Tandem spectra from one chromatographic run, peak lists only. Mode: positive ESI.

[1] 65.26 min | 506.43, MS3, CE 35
311.3195=0.044 447.3759=1.000

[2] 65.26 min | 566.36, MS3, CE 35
341.3493=0.273 342.4518=1.000
548.5395=0.048

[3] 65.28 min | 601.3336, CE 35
267.1703=0.066 268.1974=0.115
297.1801=0.064 310.1719=0.121
311.3524=0.084 329.0209=0.203
341.1757=0.086 351.6624=0.079
365.4179=0.077 381.6530=0.054
432.0591=0.100 438.3873=0.058
488.1140=0.111 501.5860=0.071
512.5567=0.078 516.3033=0.144
521.0115=0.089 555.3886=0.054
565.3758=0.112 568.3781=0.107
577.6077=0.107 582.7381=0.309
583.3680=1.000 584.0419=0.050
585.9410=0.268 587.3121=0.142
592.0612=0.690 592.6909=0.060

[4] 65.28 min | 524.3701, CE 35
184.0371=0.150 506.5236=1.000

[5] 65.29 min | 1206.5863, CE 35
414.1129=0.069 426.3679=0.129
547.4055=0.194 550.2002=0.101
565.1622=0.131 583.1968=0.049
606.1213=0.100 624.3475=0.459
643.8885=0.040 709.5575=0.079
769.9666=0.047 897.5138=0.170
914.9692=0.117 915.5936=1.000
1108.3844=0.112 1170.3187=0.057
1188.4998=0.306

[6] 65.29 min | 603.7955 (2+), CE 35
244.2031=0.102 274.0677=0.639
292.0895=0.231 462.3661=0.201
512.8682=0.227 518.4448=0.068
548.3734=0.131 567.1127=0.098
581.8484=0.090 583.1525=0.105
585.3134=0.086 588.0269=0.064
595.0729=0.214 601.1151=0.047
624.4073=0.949 726.8214=0.137
915.4966=1.000 1003.1805=0.092

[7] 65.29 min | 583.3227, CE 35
341.4012=0.240 342.3445=0.286
498.8864=0.040 565.2276=0.396
566.3535=1.000 567.2798=0.062
568.9092=0.054

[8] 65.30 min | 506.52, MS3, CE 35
163.0473=0.044 311.2864=0.051
447.3231=1.000

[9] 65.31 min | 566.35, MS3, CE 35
284.2079=0.064 341.4572=0.499
342.3958=1.000 548.3824=0.078

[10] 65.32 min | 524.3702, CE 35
183.9947=0.133 506.4841=1.000

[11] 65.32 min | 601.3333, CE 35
198.0766=0.092 282.2917=0.053
342.3212=0.110 387.3940=0.218
389.1904=0.166 416.4943=0.096
427.2933=0.212 453.4178=0.110
455.7036=0.056 465.2274=0.078
466.1841=0.103 475.7441=0.542
508.3862=0.166 509.5401=0.057
514.5504=0.282 516.1817=0.270
518.7371=0.125 522.2678=0.071
529.9050=0.133 541.5413=0.325
548.4695=0.099 566.0056=0.307
567.2504=0.299 572.6050=0.130
583.2719=0.112 584.3071=1.000
585.1353=0.083 589.6291=0.084

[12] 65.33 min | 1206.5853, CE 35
426.3203=0.075 451.9214=0.070
547.2229=0.227 565.2169=0.154
583.1069=0.057 588.3849=0.063
606.2393=0.171 624.4791=0.793
709.3485=0.043 727.2321=0.041
861.1477=0.046 897.4036=0.254
915.3942=1.000 1188.5966=0.117

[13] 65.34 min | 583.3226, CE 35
341.3332=0.145 342.4176=0.261
565.4172=0.673 566.3781=1.000

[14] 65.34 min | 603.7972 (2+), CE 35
215.1395=0.055 274.1406=0.314
291.8504=0.286 453.9659=0.091
462.4842=0.111 463.4976=0.053
475.3785=0.082 489.9856=0.041
502.2220=0.041 511.8782=0.060
546.0554=0.083 565.5117=0.113
572.4982=0.087 582.3981=0.081
585.1658=0.125 586.4059=0.103
595.8273=0.053 624.5231=0.187
745.1057=0.168 915.4785=1.000
916.5395=0.335 1106.4038=0.049

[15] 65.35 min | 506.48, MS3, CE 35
162.9884=0.047 311.5193=0.065
447.3396=1.000

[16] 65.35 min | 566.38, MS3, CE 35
304.9479=0.119 341.3718=0.447
342.4733=1.000 422.4205=0.084
473.9243=0.096 548.5009=0.133

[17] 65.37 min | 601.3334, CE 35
227.9730=0.368 258.2849=0.227
348.2986=0.134 384.8199=0.354
399.2051=0.176 406.8354=0.326
438.8286=0.319 440.0936=0.195
446.9119=0.307 450.8713=0.252
465.3051=0.152 469.1829=0.196
471.1052=0.130 487.0396=0.458
527.4665=0.218 536.3289=0.146
539.5681=0.137 548.9744=0.206
558.6571=0.303 565.1925=0.139
566.7730=0.167 570.3415=0.166
571.4233=0.293 573.4459=0.302
578.9666=0.700 583.4518=0.523
584.6355=0.519 593.0754=1.000

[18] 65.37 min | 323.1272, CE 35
131.0211=0.140 134.9761=0.085
137.0242=0.098 149.0422=0.360
150.9537=0.316 161.0544=0.571
163.0656=1.000 199.1107=0.092
201.0844=0.072 235.2094=0.052
263.1288=0.115 265.1172=0.166
291.2223=0.629 293.1511=0.212
305.1389=0.124

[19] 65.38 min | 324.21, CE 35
268.1104=1.000

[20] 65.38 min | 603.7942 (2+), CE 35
207.9622=0.043 264.3712=0.044
274.0152=0.173 284.9074=0.077
291.9995=0.371 453.9165=0.066
462.2935=0.202 463.2117=0.074
491.3732=0.098 497.2002=0.041
504.3972=0.050 505.7629=0.088
514.0114=0.043 543.7977=0.061
568.2355=0.097 582.9363=0.119
583.9731=0.068 585.4478=0.126
586.4857=0.187 623.8245=0.055
624.4547=0.642 625.4251=0.042
658.4064=0.110 702.4111=0.104
744.9068=0.143 745.8779=0.047
915.4134=1.000 916.3742=0.214

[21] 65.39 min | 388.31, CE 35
134.8814=0.077 144.8646=0.318
191.1394=0.291 209.1872=0.613
210.1170=0.071 216.0740=0.066
223.1275=0.073 227.1551=0.316
255.0860=0.118 271.3123=0.092
289.2362=0.108 300.7628=0.121
302.3408=0.164 311.1992=0.416
315.0425=0.067 325.1566=0.059
329.2203=0.274 338.2086=0.080
339.1925=0.134 342.0426=0.166
345.4224=0.060 347.2849=0.054
352.2339=0.066 353.1768=0.275
356.9301=0.212 359.8393=0.096
370.2294=1.000 371.2611=0.500

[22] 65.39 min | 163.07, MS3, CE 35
130.9500=1.000

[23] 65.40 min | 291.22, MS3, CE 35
233.1987=0.267 245.2925=0.046
247.8814=0.052 249.1540=0.184
261.0936=1.000 263.1831=0.282
276.2173=0.057

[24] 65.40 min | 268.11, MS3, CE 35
212.0662=1.000 252.1606=0.063

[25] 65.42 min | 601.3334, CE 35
230.1759=0.107 347.3533=0.273
401.0867=0.214 438.4999=0.181
446.2757=0.214 447.4119=0.235
465.4568=0.482 469.1945=0.214
481.1411=0.221 482.4071=0.272
489.1948=0.269 502.5343=0.153
528.1446=0.239 535.4179=0.302
537.5599=0.164 538.8632=0.213
542.6873=0.078 543.5634=0.506
544.4025=0.265 559.3297=0.385
565.9061=0.081 572.3327=0.121
574.3616=0.312 575.1677=0.094
583.4620=0.298 584.3536=1.000
585.2828=0.106 591.2464=0.264

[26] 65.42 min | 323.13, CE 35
130.9427=0.164 135.1173=0.045
136.9011=0.101 148.9421=0.185
151.0851=0.351 161.0679=0.522
163.0254=1.000 185.1342=0.053
186.9980=0.063 201.1465=0.050
263.2823=0.098 265.2003=0.097
291.1961=0.838 293.2429=0.240
305.2520=0.145 308.2756=0.095

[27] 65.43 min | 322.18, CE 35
149.1573=0.098 165.0625=0.179
169.1887=0.130 189.9968=0.116
194.9740=0.086 198.1930=0.067
209.2108=0.271 211.2440=0.102
227.2215=0.291 235.0440=0.103
238.0721=0.119 247.2975=0.439
260.1240=0.103 266.2919=0.395
273.2766=0.061 276.1855=0.226
277.0832=0.131 278.2255=0.126
279.3199=0.134 280.9750=0.190
290.3399=0.247 291.1980=0.582
293.2837=0.180 304.2068=1.000
305.1415=0.416 306.3167=0.509
308.1760=0.324 313.1567=0.574

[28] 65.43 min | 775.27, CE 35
583.3527=0.586 620.3130=1.000
638.2940=0.042 757.3096=0.088

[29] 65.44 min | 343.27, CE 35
283.1203=0.046 307.2372=0.068
311.2340=0.043 325.3186=1.000

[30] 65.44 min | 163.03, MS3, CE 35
131.0162=1.000

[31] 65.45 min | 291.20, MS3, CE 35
205.0410=0.120 233.1870=0.448
245.2905=0.056 246.1755=0.068
261.1050=1.000 262.0845=0.145
263.1302=0.687 273.2507=0.118

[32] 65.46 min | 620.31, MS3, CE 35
439.1936=0.074 560.3149=1.000
584.2615=0.489 602.3126=0.188

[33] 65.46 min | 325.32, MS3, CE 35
109.0823=0.103 123.0484=0.066
130.5687=0.043 171.0343=0.097
176.7099=0.053 182.9692=0.042
193.5984=0.046 209.1147=0.058
211.1483=0.090 223.1887=0.137
224.9594=0.042 247.1942=0.212
255.4425=0.087 263.2794=0.058
282.9328=0.051 295.4760=0.047
297.2751=0.102 307.3587=1.000

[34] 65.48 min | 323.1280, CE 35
131.0308=0.148 137.0738=0.107
148.9754=0.364 150.9724=0.317
160.9784=0.492 163.0807=1.000
199.1134=0.053 201.0604=0.065
263.1575=0.067 265.2232=0.160
291.1981=0.809 293.2585=0.255
295.1782=0.049 305.0178=0.162
308.1278=0.110

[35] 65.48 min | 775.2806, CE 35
583.3843=0.756 602.3917=0.059
620.3207=1.000 756.8676=0.054
757.4810=0.119

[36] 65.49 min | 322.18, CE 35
111.1467=0.120 130.9349=0.068
136.9593=0.051 159.0898=0.092
162.8861=0.081 177.0608=0.151
191.9120=0.136 195.9560=0.090
222.8093=0.072 234.0473=0.147
239.7340=0.116 258.2032=0.287
274.0508=0.099 275.8773=0.090
277.1556=0.843 291.2898=0.487
292.2705=0.086 294.2910=0.547
302.3024=0.047 304.1583=1.000
308.3477=0.280

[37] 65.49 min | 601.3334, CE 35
341.1218=0.134 390.3755=0.134
406.4522=0.188 439.0770=0.520
461.6931=0.132 478.9258=0.198
504.9833=0.090 515.5618=0.218
543.0462=0.145 556.6440=0.201
560.1982=0.071 569.6224=0.189
575.1758=0.272 576.4001=0.184
585.2222=1.000 586.5706=0.066
594.0399=0.188

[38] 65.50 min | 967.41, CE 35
392.0153=0.598 507.1623=1.000
551.0259=0.597 586.7738=0.289

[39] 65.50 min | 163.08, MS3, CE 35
130.9873=1.000

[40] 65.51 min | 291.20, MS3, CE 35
134.9507=0.301 157.6894=0.055
203.1905=0.145 205.1829=0.338
231.1918=0.097 233.1398=0.585
234.1973=0.072 259.2980=0.170
261.0891=1.000 263.0887=0.449
272.0673=0.094 273.1276=0.105
275.2717=0.094 276.1176=0.148

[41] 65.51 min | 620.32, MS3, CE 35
439.1761=0.066 560.1945=1.000
584.2468=0.642 602.1627=0.129

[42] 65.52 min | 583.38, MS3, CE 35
234.0915=0.046 278.2103=0.082
280.3120=0.050 304.1956=0.430
356.5170=0.063 358.1636=0.141
359.2864=0.043 384.1893=0.080
402.2352=1.000 403.2139=0.229
416.2308=0.048 495.3131=0.057
510.1111=0.079 511.4405=0.170
523.3050=0.056 537.1470=0.149
539.2911=0.050 555.5833=0.145
565.4780=0.228 568.5580=0.161

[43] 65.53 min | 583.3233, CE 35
297.2864=0.158 565.2873=1.000

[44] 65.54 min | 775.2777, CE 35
583.3586=0.578 584.4011=0.064
620.3940=1.000 757.1616=0.193

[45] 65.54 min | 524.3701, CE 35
183.9498=0.176 488.9765=0.047
506.4783=1.000 507.4471=0.806
508.2733=0.084 516.0977=0.073

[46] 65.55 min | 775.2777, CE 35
583.3568=0.429 584.3874=0.672
620.4155=0.462 621.3546=1.000
698.5234=0.092 757.2526=0.083
758.0662=0.044

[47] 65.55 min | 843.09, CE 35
345.1206=0.099 445.3817=0.340
471.1599=0.174 486.7184=0.066
496.4070=0.327 577.3378=0.199
603.2775=0.175 610.5095=0.104
653.9792=0.232 660.3984=0.355
667.1677=0.442 677.5032=0.275
688.4372=0.245 738.7841=0.142
783.2386=1.000 785.4986=0.089
797.2431=0.056 806.3174=0.131
807.0506=0.061 811.2045=0.287
823.6188=0.233 825.1572=0.116
828.8867=0.228

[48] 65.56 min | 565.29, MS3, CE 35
341.3180=1.000 547.2883=0.044

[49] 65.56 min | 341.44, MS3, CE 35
109.0832=0.705 122.8811=0.859
140.9692=0.462 151.2328=0.299
247.2284=0.554 267.3077=0.343
285.2648=0.668 323.2700=1.000

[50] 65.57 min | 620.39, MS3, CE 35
379.1315=0.042 439.2236=0.068
558.4088=0.058 560.4241=1.000
584.3700=0.537 602.2617=0.297

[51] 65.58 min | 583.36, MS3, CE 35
297.2368=0.055 304.1748=0.357
315.1944=0.048 320.2147=0.046
334.0081=0.148 344.4167=0.076
345.1489=0.047 356.3847=0.089
358.4068=0.103 366.5138=0.116
374.3340=0.206 384.2624=0.136
387.4592=0.081 402.3041=1.000
403.4329=0.230 465.5687=0.047
505.4562=0.047 510.2402=0.195
511.4577=0.079 524.2778=0.052
529.3999=0.071 539.3539=0.324
555.2953=0.225 565.3856=0.283
568.2452=0.126

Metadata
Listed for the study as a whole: food metagenome, blank sample
MS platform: LTQ-FT (Thermo Fisher Scientific)
Sample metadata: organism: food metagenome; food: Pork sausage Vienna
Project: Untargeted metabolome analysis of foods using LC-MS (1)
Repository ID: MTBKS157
